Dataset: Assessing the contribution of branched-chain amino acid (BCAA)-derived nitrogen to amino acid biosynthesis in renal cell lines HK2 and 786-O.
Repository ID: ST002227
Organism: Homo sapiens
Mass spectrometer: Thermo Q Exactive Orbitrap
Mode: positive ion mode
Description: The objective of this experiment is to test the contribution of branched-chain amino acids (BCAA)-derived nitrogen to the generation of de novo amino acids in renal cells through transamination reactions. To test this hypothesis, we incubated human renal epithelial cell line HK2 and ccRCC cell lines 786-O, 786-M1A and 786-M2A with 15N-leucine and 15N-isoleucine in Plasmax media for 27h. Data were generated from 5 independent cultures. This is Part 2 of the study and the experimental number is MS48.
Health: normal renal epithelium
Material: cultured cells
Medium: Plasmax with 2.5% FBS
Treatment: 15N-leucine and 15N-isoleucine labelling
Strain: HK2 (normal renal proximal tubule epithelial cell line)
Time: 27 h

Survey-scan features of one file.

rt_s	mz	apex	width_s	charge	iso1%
197	101.071	1.5e6	13	-	-
199	136.061	1.6e6	11	1	7
200	115.069	5.2e6	5	-	-
203	83.060	2.1e6	10	-	-
204	218.138	4.2e7	15	1	11
204	136.048	7.4e6	10	1	5
204	101.071	1.5e6	8	-	-
205	114.066	2.0e8	13	1	0
205	115.069	8.9e6	6	1	1
205	115.063	2.3e6	13	1	5
205	249.106	2.0e6	10	1	10
207	227.124	1.6e7	10	1	9
209	83.060	2.1e6	15	-	-
212	210.133	4.4e6	15	1	8
212	241.154	1.4e6	203	1	16
214	114.091	2.3e6	17	-	-
216	189.073	1.8e6	12	1	7
218	103.054	1.4e6	13	1	9
219	166.086	5.2e7	13	1	10
219	212.094	2.1e7	78	1	7
219	120.080	2.0e7	13	1	9
219	194.084	3.9e6	28	1	9
222	104.070	4.7e6	50	-	-
222	114.091	2.5e6	6	-	-
222	111.066	1.4e6	12	-	-
232	130.049	1.5e6	19	1	6
241	101.071	1.9e6	33	-	-
244	87.093	1.5e6	6	-	-
245	114.091	2.5e6	25	-	-
245	101.071	1.8e6	39	-	-
247	86.096	2.6e6	5	-	-
247	111.066	1.5e6	5	-	-
249	119.089	3.1e6	11	-	-
250	132.101	2.9e7	18	1	6
250	87.093	3.3e6	14	1	8
251	133.098	3.0e7	16	1	7
254	146.980	3.2e6	23	-	-
254	114.091	2.2e6	9	-	-
255	204.122	3.8e8	20	1	10
255	162.075	1.1e7	17	-	-
